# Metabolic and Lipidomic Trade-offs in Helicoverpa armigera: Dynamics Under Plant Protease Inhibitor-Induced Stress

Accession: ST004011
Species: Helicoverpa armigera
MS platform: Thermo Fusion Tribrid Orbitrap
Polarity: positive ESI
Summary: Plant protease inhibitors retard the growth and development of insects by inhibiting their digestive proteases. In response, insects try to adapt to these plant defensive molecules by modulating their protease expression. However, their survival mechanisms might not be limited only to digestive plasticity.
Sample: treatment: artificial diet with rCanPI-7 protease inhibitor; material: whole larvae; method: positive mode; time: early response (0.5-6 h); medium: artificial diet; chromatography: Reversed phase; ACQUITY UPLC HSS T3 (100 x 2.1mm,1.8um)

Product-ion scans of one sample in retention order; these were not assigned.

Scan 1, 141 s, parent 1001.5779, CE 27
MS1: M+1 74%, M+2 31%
[
184.072 | 34
185.075 | 6
186.076 | 4
263.235 | 1
337.271 | 100
338.274 | 1
339.287 | 5
478.288 | 1
482.321 | 2
520.336 | 2
521.339 | 1
522.342 | 1
]

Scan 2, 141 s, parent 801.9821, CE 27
[
86.096 | 13
146.981 | 65
184.072 | 3
248.729 | 2
337.271 | 24
359.254 | 9
405.798 | 2
483.245 | 100
483.285 | 4
484.246 | 9
542.318 | 58
543.323 | 9
725.333 | 2
797.312 | 2
]

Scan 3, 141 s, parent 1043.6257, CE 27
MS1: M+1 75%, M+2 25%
[
86.096 | 3
104.106 | 2
124.999 | 2
184.072 | 100
185.075 | 10
186.076 | 7
483.245 | 1
502.325 | 2
520.336 | 9
521.338 | 3
522.342 | 3
523.346 | 2
]

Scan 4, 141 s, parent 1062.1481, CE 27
[
86.096 | 9
104.106 | 1
146.981 | 36
198.087 | 3
337.271 | 12
338.274 | 1
359.253 | 7
483.245 | 100
484.248 | 9
542.318 | 90
543.321 | 11
]

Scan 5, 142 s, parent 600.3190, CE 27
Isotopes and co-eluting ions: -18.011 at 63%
[
83.085 | 2
89.059 | 3
95.085 | 2
97.100 | 2
109.100 | 2
121.100 | 2
133.085 | 3
135.116 | 2
155.009 | 2
248.243 | 1
265.251 | 2
266.254 | 2
339.287 | 32
340.290 | 100
]

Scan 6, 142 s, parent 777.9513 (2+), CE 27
[
85.016 | 4
104.106 | 19
161.864 | 4
173.495 | 8
173.504 | 11
184.072 | 100
307.846 | 4
337.272 | 8
407.696 | 4
479.324 | 4
520.336 | 17
686.950 | 4
974.515 | 7
1550.716 | 4
]

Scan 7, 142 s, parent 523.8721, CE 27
[
86.096 | 3
88.039 | 2
95.085 | 2
121.101 | 2
135.116 | 2
184.072 | 78
185.076 | 42
186.076 | 53
187.080 | 13
265.251 | 3
338.275 | 2
339.287 | 100
352.282 | 2
505.334 | 2
]

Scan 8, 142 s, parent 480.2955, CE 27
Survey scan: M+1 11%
[
81.069 | 3
82.073 | 1
83.085 | 2
95.085 | 3
96.088 | 2
97.101 | 1
109.101 | 2
121.100 | 1
123.116 | 1
265.242 | 1
308.293 | 19
337.271 | 27
338.275 | 21
339.278 | 100
]

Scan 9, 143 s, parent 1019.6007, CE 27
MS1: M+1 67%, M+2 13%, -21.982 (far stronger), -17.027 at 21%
[
86.096 | 8
104.106 | 2
146.981 | 39
184.072 | 10
337.271 | 14
359.253 | 7
483.245 | 100
542.318 | 84
543.321 | 1
]

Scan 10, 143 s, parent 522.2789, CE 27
[
86.096 | 2
104.106 | 1
184.072 | 100
185.075 | 41
186.076 | 29
337.272 | 2
504.332 | 3
]

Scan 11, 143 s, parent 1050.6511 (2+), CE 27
[
86.096 | 10
104.106 | 43
173.500 | 15
184.072 | 100
198.087 | 17
337.271 | 25
483.244 | 27
502.326 | 7
520.337 | 32
531.321 | 10
542.317 | 51
790.984 | 22
791.486 | 8
1050.648 | 21
]

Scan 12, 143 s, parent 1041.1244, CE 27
[
86.096 | 2
104.106 | 2
124.999 | 1
184.072 | 100
185.075 | 11
198.088 | 1
502.326 | 2
503.329 | 2
520.337 | 10
521.340 | 10
]

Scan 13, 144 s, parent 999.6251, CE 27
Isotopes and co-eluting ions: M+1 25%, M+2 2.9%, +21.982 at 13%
[
86.096 | 2
104.106 | 2
124.999 | 2
184.072 | 100
185.076 | 19
186.076 | 6
337.271 | 5
502.325 | 1
503.329 | 2
504.332 | 2
520.336 | 6
521.340 | 9
522.253 | 3
522.342 | 6
]

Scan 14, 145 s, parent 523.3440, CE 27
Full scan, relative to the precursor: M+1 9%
[
86.096 | 3
87.099 | 1
104.106 | 4
105.110 | 2
124.999 | 1
184.072 | 100
185.076 | 54
186.076 | 66
187.080 | 14
338.275 | 4
505.335 | 4
523.345 | 5
]

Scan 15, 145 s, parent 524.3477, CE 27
[
83.085 | 2
95.085 | 2
97.101 | 2
109.101 | 2
121.100 | 2
135.116 | 2
184.072 | 5
185.076 | 3
186.076 | 5
187.080 | 2
247.240 | 2
265.251 | 3
339.287 | 100
352.282 | 2
]

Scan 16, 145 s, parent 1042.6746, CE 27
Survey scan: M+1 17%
[
86.096 | 3
104.106 | 4
146.981 | 3
184.072 | 100
185.076 | 23
186.076 | 13
483.245 | 5
484.248 | 3
520.336 | 4
521.339 | 10
522.342 | 8
523.345 | 4
542.318 | 3
543.321 | 3
]

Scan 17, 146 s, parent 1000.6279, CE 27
[
86.096 | 4
104.106 | 8
184.072 | 100
185.076 | 24
186.076 | 12
337.271 | 10
338.275 | 5
503.330 | 2
520.335 | 5
521.339 | 10
522.253 | 4
522.342 | 11
523.258 | 5
523.344 | 5
]

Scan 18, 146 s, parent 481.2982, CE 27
[
81.069 | 4
82.073 | 2
83.085 | 2
95.085 | 4
96.088 | 3
97.100 | 2
109.100 | 2
162.135 | 2
308.293 | 8
309.296 | 57
337.271 | 8
338.275 | 69
339.278 | 30
340.280 | 100
]

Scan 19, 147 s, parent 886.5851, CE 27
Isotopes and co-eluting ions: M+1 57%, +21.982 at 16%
[
95.085 | 1
263.235 | 1
306.277 | 1
337.271 | 100
478.289 | 1
]

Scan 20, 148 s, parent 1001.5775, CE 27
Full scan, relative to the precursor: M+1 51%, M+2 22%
[
104.106 | 5
184.072 | 24
185.076 | 3
186.076 | 3
306.277 | 2
337.271 | 100
338.276 | 1
339.287 | 7
460.276 | 2
478.290 | 4
482.320 | 2
520.336 | 3
521.340 | 2
522.342 | 2
]

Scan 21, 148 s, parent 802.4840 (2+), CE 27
[
86.096 | 7
104.106 | 33
146.981 | 25
173.494 | 2
173.503 | 12
184.072 | 2
337.271 | 8
359.253 | 4
431.286 | 2
432.287 | 2
483.245 | 92
484.248 | 18
542.318 | 100
543.321 | 21
]

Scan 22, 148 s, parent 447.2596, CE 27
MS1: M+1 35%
[
91.057 | 13
123.866 | 6
149.043 | 8
167.054 | 8
225.041 | 6
343.013 | 8
344.224 | 72
359.025 | 10
360.028 | 11
361.023 | 51
362.234 | 89
386.234 | 34
403.261 | 8
447.259 | 100
]

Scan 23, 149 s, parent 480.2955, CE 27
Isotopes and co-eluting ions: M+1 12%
[
81.069 | 3
82.073 | 1
83.085 | 1
95.085 | 3
96.088 | 1
97.101 | 2
109.101 | 2
123.116 | 1
265.242 | 1
306.277 | 1
308.293 | 25
337.271 | 28
338.275 | 21
339.278 | 100
]

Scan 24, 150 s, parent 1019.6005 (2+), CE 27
[
86.096 | 2
104.106 | 18
146.981 | 6
173.498 | 1
184.072 | 4
337.271 | 1
359.253 | 1
483.245 | 48
520.337 | 2
542.318 | 100
543.321 | 1
]

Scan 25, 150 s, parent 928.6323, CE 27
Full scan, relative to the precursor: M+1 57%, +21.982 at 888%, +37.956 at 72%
[
86.096 | 3
104.106 | 24
124.999 | 2
184.072 | 100
502.326 | 10
520.336 | 34
]

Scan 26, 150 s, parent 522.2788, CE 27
[
86.096 | 3
104.106 | 24
105.110 | 8
106.111 | 1
184.072 | 100
185.075 | 41
186.076 | 29
337.272 | 3
504.332 | 9
]

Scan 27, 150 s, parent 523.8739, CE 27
[
86.096 | 2
95.085 | 2
104.106 | 15
105.110 | 6
135.116 | 2
184.072 | 47
185.076 | 26
186.076 | 31
187.080 | 8
265.251 | 3
338.275 | 2
339.287 | 100
352.282 | 3
505.334 | 5
]

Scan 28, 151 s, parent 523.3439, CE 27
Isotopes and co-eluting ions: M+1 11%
[
86.096 | 4
87.099 | 2
104.106 | 34
105.110 | 14
106.110 | 3
124.999 | 1
184.072 | 100
185.076 | 54
186.076 | 63
187.080 | 14
337.271 | 2
338.275 | 6
505.335 | 12
523.345 | 21
]

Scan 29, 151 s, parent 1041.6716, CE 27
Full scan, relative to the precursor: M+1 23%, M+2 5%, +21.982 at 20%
[
86.096 | 5
104.106 | 31
105.110 | 4
146.981 | 4
184.072 | 100
185.075 | 18
186.076 | 6
483.245 | 14
502.325 | 5
503.328 | 5
520.336 | 17
521.339 | 24
522.342 | 16
542.318 | 10
]

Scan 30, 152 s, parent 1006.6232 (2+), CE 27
[
86.096 | 6
104.106 | 45
146.981 | 8
173.503 | 7
184.072 | 100
337.272 | 2
483.245 | 47
484.247 | 9
502.325 | 15
520.290 | 3
520.336 | 98
542.318 | 63
543.321 | 12
976.646 | 2
]

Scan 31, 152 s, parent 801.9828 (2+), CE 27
[
86.096 | 6
104.106 | 45
146.981 | 19
173.498 | 5
184.072 | 2
337.271 | 7
359.253 | 3
393.270 | 2
431.285 | 8
483.245 | 90
484.248 | 8
542.318 | 100
543.322 | 12
1185.296 | 2
]

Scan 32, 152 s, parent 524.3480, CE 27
[
88.039 | 2
95.085 | 2
97.101 | 2
106.049 | 2
121.100 | 2
135.116 | 2
155.009 | 2
184.072 | 3
185.076 | 3
186.076 | 4
247.240 | 2
265.251 | 4
339.287 | 100
352.282 | 3
]

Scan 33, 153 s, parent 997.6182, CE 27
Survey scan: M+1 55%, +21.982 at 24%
[
86.096 | 2
104.106 | 21
124.999 | 1
184.072 | 100
502.326 | 12
520.336 | 49
]

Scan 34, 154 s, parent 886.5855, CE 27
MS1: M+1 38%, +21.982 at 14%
[
109.100 | 1
155.009 | 1
245.224 | 1
263.235 | 3
306.277 | 3
337.271 | 100
460.279 | 4
478.289 | 4
483.245 | 3
542.317 | 2
]

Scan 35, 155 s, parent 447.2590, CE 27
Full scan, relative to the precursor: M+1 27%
[
91.057 | 23
149.044 | 14
167.054 | 12
283.777 | 7
343.016 | 9
344.223 | 77
359.025 | 11
360.026 | 14
361.023 | 57
362.234 | 90
386.234 | 37
403.260 | 8
404.245 | 8
447.259 | 100
]

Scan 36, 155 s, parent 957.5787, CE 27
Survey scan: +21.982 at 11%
[
169.105 | 4
306.276 | 4
337.271 | 93
338.275 | 100
339.278 | 42
401.274 | 3
407.056 | 4
460.281 | 7
461.283 | 6
478.291 | 3
479.294 | 4
483.245 | 4
607.204 | 4
725.596 | 3
]

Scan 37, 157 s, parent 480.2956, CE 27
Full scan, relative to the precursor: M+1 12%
[
81.069 | 3
83.085 | 2
95.085 | 4
96.088 | 2
109.101 | 2
123.116 | 2
263.236 | 1
265.241 | 2
306.277 | 2
308.293 | 24
337.271 | 28
338.275 | 22
339.242 | 2
339.277 | 100
]

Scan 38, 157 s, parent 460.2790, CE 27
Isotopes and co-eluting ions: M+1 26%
[
125.863 | 61
155.009 | 100
246.018 | 54
306.277 | 69
328.288 | 55
]

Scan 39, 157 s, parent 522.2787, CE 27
[
86.096 | 3
87.099 | 1
104.106 | 27
105.110 | 9
106.110 | 1
184.072 | 100
185.076 | 41
186.076 | 27
337.271 | 5
461.201 | 2
504.332 | 10
]

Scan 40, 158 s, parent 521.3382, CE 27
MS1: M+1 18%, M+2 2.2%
[
86.096 | 3
104.106 | 21
105.110 | 5
184.072 | 100
185.075 | 24
503.330 | 7
521.340 | 11
]

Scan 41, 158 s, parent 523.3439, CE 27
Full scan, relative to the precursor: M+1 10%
[
86.096 | 4
87.099 | 2
104.106 | 31
105.110 | 13
106.111 | 2
184.072 | 100
185.076 | 53
186.076 | 62
187.080 | 14
337.272 | 1
338.275 | 10
462.204 | 4
505.334 | 12
523.345 | 19
]

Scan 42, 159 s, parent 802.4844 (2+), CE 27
[
86.096 | 8
104.106 | 42
105.109 | 2
146.981 | 20
173.498 | 7
184.072 | 2
337.271 | 6
338.275 | 1
359.253 | 3
483.245 | 83
484.248 | 17
542.318 | 100
543.321 | 23
544.324 | 2
]

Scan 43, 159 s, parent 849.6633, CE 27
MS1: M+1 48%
[
86.096 | 2
104.106 | 19
184.072 | 100
502.326 | 10
520.336 | 39
]

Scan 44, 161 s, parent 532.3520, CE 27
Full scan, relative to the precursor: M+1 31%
[
104.106 | 4
108.943 | 2
184.072 | 5
250.980 | 2
266.792 | 2
319.107 | 6
375.169 | 100
406.712 | 3
406.839 | 3
431.231 | 68
471.155 | 3
487.294 | 33
492.578 | 2
532.352 | 16
]

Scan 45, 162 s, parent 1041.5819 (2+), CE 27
[
86.096 | 4
104.106 | 33
146.981 | 9
173.500 | 11
184.072 | 43
185.075 | 5
483.245 | 59
520.336 | 17
521.339 | 20
522.252 | 7
522.342 | 14
542.318 | 100
543.320 | 7
1041.575 | 4
]

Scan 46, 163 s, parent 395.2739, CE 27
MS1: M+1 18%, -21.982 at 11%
[
173.501 | 3
395.274 | 100
]

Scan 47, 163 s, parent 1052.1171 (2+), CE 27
[
86.096 | 6
104.106 | 35
146.981 | 10
173.496 | 23
173.505 | 19
184.072 | 9
483.245 | 59
484.249 | 12
520.338 | 12
521.339 | 5
542.318 | 100
543.320 | 24
959.990 | 5
1342.474 | 4
]

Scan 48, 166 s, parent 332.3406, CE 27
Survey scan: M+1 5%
[
88.075 | 1
106.086 | 1
107.089 | 1
314.330 | 4
332.341 | 100
]

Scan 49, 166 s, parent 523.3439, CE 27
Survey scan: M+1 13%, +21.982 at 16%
[
86.096 | 4
87.099 | 2
104.106 | 24
105.110 | 11
167.979 | 4
184.072 | 100
185.076 | 55
186.076 | 66
187.080 | 14
337.271 | 3
338.275 | 18
462.204 | 8
505.335 | 11
523.345 | 15
]

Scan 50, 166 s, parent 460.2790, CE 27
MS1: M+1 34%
[
88.911 | 66
89.059 | 100
91.978 | 64
93.019 | 87
95.939 | 70
103.038 | 82
230.205 | 80
405.698 | 73
422.192 | 74
]

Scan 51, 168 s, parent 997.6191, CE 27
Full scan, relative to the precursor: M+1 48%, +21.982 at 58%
[
86.096 | 2
104.106 | 13
124.999 | 2
184.072 | 100
406.981 | 1
483.245 | 1
502.326 | 8
520.336 | 33
543.321 | 1
]

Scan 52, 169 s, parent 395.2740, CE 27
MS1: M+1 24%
[
173.501 | 2
395.274 | 100
]

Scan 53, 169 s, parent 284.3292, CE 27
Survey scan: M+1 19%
[
284.292 | 1
284.329 | 100
]

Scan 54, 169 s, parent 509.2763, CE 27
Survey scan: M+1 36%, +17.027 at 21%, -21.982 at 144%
[
86.096 | 1
104.106 | 12
105.110 | 3
184.072 | 57
185.076 | 13
238.198 | 1
266.100 | 1
326.275 | 1
337.272 | 2
405.425 | 1
453.213 | 4
491.329 | 4
509.276 | 100
]

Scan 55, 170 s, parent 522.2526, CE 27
[
86.096 | 3
104.106 | 18
105.110 | 6
167.979 | 2
184.072 | 100
185.076 | 39
186.076 | 28
337.271 | 11
461.201 | 4
504.332 | 7
522.253 | 7
]

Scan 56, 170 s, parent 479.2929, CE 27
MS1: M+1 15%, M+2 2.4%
[
81.069 | 2
83.085 | 1
95.085 | 3
96.088 | 1
97.101 | 1
109.101 | 2
123.116 | 1
264.239 | 2
307.280 | 3
337.271 | 12
338.275 | 100
]

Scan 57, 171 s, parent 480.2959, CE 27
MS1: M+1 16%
[
81.069 | 3
83.085 | 1
95.085 | 4
97.100 | 2
109.100 | 2
121.100 | 2
122.104 | 2
123.116 | 1
265.241 | 2
308.293 | 29
337.271 | 28
338.275 | 21
339.253 | 1
339.278 | 100
]

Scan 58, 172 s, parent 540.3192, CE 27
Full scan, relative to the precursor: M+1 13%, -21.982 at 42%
[
89.059 | 1
133.085 | 2
146.981 | 1
148.820 | 1
148.831 | 1
148.841 | 2
148.854 | 2
148.862 | 1
184.072 | 8
309.772 | 1
404.177 | 2
481.230 | 1
496.334 | 1
540.318 | 100
]

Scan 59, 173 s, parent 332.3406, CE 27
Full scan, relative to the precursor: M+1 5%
[
88.075 | 1
106.086 | 1
314.330 | 4
332.341 | 100
]

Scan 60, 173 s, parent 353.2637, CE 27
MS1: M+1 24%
[
109.988 | 1
127.057 | 1
209.116 | 2
237.110 | 4
293.294 | 1
335.311 | 1
353.264 | 100
]

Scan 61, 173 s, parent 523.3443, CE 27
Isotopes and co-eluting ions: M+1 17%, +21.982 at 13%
[
86.096 | 4
87.099 | 2
104.106 | 23
105.110 | 9
167.979 | 3
184.072 | 100
185.076 | 58
186.076 | 60
187.080 | 14
337.271 | 5
338.275 | 23
462.204 | 10
505.334 | 9
523.345 | 14
]

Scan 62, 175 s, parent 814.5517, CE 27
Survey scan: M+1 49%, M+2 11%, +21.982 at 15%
[
86.096 | 7
104.106 | 2
146.981 | 36
313.271 | 18
335.254 | 1
459.245 | 100
518.318 | 96
]

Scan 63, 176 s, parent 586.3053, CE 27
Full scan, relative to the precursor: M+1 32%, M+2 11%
[
86.096 | 9
104.106 | 2
133.085 | 1
146.981 | 40
313.271 | 20
335.253 | 2
459.245 | 100
518.318 | 82
]

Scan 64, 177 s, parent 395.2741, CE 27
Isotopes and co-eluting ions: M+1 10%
[
79.845 | 1
86.340 | 1
102.449 | 1
105.523 | 1
108.806 | 1
116.478 | 1
173.496 | 4
173.505 | 3
227.259 | 1
276.159 | 1
395.274 | 100
]

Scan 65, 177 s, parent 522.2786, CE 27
[
86.096 | 3
104.106 | 16
105.110 | 6
167.979 | 2
184.072 | 100
185.076 | 40
186.076 | 27
337.271 | 13
461.201 | 4
504.332 | 7
]

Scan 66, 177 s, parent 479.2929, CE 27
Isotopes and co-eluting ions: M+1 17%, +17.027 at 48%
[
81.069 | 3
83.085 | 1
95.085 | 3
96.088 | 1
97.101 | 1
109.101 | 1
246.228 | 1
264.238 | 2
307.280 | 3
337.271 | 13
338.275 | 100
]

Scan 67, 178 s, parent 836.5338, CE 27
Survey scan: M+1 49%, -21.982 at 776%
[
86.096 | 9
104.106 | 3
146.981 | 38
184.071 | 2
231.280 | 2
313.271 | 18
377.712 | 2
437.201 | 4
450.215 | 2
459.245 | 98
483.245 | 2
518.318 | 100
542.317 | 3
564.426 | 2
]

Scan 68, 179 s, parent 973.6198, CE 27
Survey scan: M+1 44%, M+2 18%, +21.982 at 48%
[
86.096 | 2
104.106 | 3
146.981 | 2
184.072 | 100
407.694 | 1
459.244 | 2
460.246 | 1
478.327 | 3
496.336 | 16
518.320 | 2
519.323 | 2
520.336 | 2
848.783 | 1
873.650 | 1
]

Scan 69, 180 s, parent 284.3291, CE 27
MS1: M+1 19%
[
284.292 | 1
284.329 | 100
]

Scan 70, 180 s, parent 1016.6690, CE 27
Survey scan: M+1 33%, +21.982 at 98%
[
86.096 | 5
104.106 | 9
146.981 | 8
184.072 | 100
185.075 | 8
459.246 | 11
460.249 | 6
461.251 | 5
496.337 | 7
497.340 | 4
518.317 | 13
519.321 | 9
520.333 | 10
521.341 | 10
]

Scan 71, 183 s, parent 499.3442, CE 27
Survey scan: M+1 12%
[
86.096 | 2
87.099 | 1
104.106 | 1
124.999 | 1
184.072 | 100
185.076 | 53
186.076 | 67
187.080 | 17
314.275 | 1
481.335 | 4
499.343 | 3
]

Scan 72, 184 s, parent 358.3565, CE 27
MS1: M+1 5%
[
88.075 | 1
106.086 | 1
302.303 | 1
340.347 | 2
358.356 | 100
]

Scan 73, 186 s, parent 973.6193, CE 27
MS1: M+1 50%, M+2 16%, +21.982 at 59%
[
86.096 | 3
146.980 | 4
184.072 | 100
214.998 | 3
270.192 | 3
404.315 | 3
405.706 | 3
459.246 | 4
496.336 | 18
646.377 | 3
652.883 | 4
]

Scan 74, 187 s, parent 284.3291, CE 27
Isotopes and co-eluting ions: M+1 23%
[
284.292 | 1
284.329 | 100
]

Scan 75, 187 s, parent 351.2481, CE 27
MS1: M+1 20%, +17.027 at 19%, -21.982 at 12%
[
90.895 | 2
103.078 | 2
113.935 | 2
140.856 | 3
154.136 | 2
212.140 | 2
222.962 | 2
269.713 | 3
306.762 | 2
334.308 | 9
351.248 | 100
]

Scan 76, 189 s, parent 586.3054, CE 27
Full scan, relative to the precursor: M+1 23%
[
86.096 | 8
104.106 | 2
146.981 | 39
193.001 | 1
262.082 | 1
313.271 | 19
335.252 | 1
407.236 | 1
459.245 | 100
518.318 | 79
]

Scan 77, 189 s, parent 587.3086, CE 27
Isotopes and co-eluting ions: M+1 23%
[
86.096 | 9
109.983 | 5
146.981 | 47
195.122 | 4
296.689 | 5
314.275 | 22
327.288 | 7
332.675 | 6
353.868 | 6
459.245 | 24
460.249 | 100
461.253 | 6
484.694 | 6
519.321 | 97
]

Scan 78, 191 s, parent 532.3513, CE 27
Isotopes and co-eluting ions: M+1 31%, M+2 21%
[
82.101 | 6
119.847 | 5
133.085 | 7
146.981 | 36
162.115 | 6
313.270 | 5
319.106 | 9
329.884 | 6
375.169 | 100
405.864 | 7
431.231 | 70
459.245 | 6
487.294 | 33
532.350 | 24
]

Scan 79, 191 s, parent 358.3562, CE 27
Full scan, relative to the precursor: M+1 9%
[
88.075 | 1
89.078 | 1
106.085 | 1
340.347 | 2
358.356 | 100
]

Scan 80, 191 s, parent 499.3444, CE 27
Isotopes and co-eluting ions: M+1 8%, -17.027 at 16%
[
86.096 | 3
87.099 | 2
104.106 | 9
105.110 | 3
184.072 | 100
185.076 | 52
186.076 | 61
187.080 | 17
226.950 | 2
358.891 | 2
431.274 | 2
456.489 | 2
481.336 | 7
499.343 | 7
]

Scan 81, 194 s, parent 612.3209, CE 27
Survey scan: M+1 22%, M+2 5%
[
86.096 | 9
104.106 | 1
146.981 | 41
339.287 | 19
361.269 | 3
485.260 | 100
544.333 | 74
]

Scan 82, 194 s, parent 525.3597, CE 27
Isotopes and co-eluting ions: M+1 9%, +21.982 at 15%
[
86.096 | 3
87.099 | 1
104.106 | 1
184.072 | 100
185.076 | 54
186.076 | 61
187.080 | 13
340.290 | 4
507.350 | 4
525.361 | 3
]

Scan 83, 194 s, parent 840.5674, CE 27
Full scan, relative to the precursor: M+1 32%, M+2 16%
[
86.096 | 8
104.106 | 3
146.981 | 42
184.072 | 2
339.287 | 16
340.290 | 1
361.268 | 2
485.260 | 100
486.265 | 6
487.265 | 2
544.284 | 2
544.334 | 87
545.337 | 6
546.341 | 2
]

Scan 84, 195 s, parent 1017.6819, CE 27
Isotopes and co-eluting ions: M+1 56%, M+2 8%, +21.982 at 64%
[
86.096 | 3
104.106 | 11
124.999 | 1
184.072 | 100
198.088 | 1
478.326 | 5
496.336 | 21
504.342 | 2
522.352 | 13
]

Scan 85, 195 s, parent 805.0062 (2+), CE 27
[
86.096 | 6
104.106 | 1
146.981 | 25
173.500 | 2
339.287 | 9
361.269 | 2
485.260 | 74
486.264 | 7
544.334 | 100
545.337 | 12
]

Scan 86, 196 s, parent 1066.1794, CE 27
[
86.096 | 9
104.106 | 2
146.981 | 34
198.088 | 2
339.287 | 13
340.291 | 1
361.269 | 3
485.261 | 98
486.264 | 10
544.334 | 100
545.337 | 11
]

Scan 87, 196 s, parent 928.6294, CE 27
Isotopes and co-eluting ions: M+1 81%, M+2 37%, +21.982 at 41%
[
86.095 | 8
104.106 | 2
146.981 | 34
149.159 | 2
184.072 | 2
233.977 | 1
339.287 | 19
361.270 | 3
408.299 | 2
485.202 | 2
485.260 | 100
544.334 | 86
544.382 | 2
729.308 | 2
]

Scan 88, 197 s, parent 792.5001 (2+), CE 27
[
86.096 | 9
104.106 | 30
146.981 | 37
173.495 | 7
173.505 | 9
339.287 | 13
459.245 | 37
460.248 | 8
485.261 | 82
486.264 | 17
518.318 | 45
519.321 | 12
544.334 | 100
545.337 | 25
]

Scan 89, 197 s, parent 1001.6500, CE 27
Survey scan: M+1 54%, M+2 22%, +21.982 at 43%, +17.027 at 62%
[
86.096 | 2
124.999 | 1
184.072 | 100
504.341 | 4
522.352 | 16
]

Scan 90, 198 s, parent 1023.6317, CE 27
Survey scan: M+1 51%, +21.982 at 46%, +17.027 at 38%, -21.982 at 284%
[
86.096 | 7
104.106 | 2
146.981 | 36
184.072 | 11
339.287 | 15
361.268 | 3
485.261 | 100
486.264 | 2
544.334 | 93
545.340 | 2
]

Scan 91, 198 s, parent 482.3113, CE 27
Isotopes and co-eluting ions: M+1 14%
[
81.069 | 2
83.085 | 2
95.085 | 2
97.101 | 2
109.101 | 1
121.100 | 2
135.116 | 2
265.251 | 1
267.257 | 1
310.299 | 1
339.287 | 28
340.290 | 20
341.293 | 100
]
